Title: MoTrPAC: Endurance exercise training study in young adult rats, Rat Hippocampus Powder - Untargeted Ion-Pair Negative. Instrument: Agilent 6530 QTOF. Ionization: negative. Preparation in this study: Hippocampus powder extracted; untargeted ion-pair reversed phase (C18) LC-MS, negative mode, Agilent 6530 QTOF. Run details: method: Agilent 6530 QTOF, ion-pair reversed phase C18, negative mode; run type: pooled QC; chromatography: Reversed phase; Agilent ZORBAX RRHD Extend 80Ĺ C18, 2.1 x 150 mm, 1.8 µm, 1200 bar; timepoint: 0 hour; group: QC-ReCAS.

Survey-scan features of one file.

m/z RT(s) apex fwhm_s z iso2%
764.042 815 1.4e3 19 - -
731.040 815 1.3e3 13 1 -
720.045 815 1.2e3 12 - -
643.036 815 1.1e3 7 - -
794.050 815 1.1e3 9 - -
712.038 815 1.1e3 11 - -
532.111 815 1.0e3 10 - -
678.031 815 8.2e2 14 - -
912.058 815 7.5e2 12 - -
948.081 815 6.3e2 11 - -
609.023 815 6.1e2 4 - -
741.041 816 1.9e3 33 - -
787.042 816 1.8e3 11 - -
849.054 816 1.8e3 28 - -
759.048 816 1.7e3 28 - -
821.057 816 1.5e3 17 - -
857.051 816 1.5e3 34 - -
703.036 816 1.3e3 18 - -
903.078 816 1.2e3 6 - -
836.057 816 1.2e3 12 - -
619.023 816 1.2e3 23 - -
870.062 816 1.1e3 25 - -
840.065 816 9.9e2 9 - -
722.045 816 9.5e2 25 - -
686.030 816 9.1e2 9 - -
605.021 816 8.2e2 17 - -
984.085 816 8.2e2 7 - -
641.039 816 5.9e2 9 - -
813.034 817 1.6e3 15 - -
917.065 817 1.4e3 6 - -
772.059 817 1.3e3 20 - -
725.054 817 1.3e3 9 - -
871.064 817 1.2e3 17 - -
445.199 817 1.2e3 7 - -
699.024 817 1.0e3 8 - -
738.038 817 1.0e3 9 - -
926.051 817 9.1e2 15 - -
613.032 817 8.3e2 23 - -
469.030 817 8.0e2 15 - -
623.029 817 7.7e2 9 - -
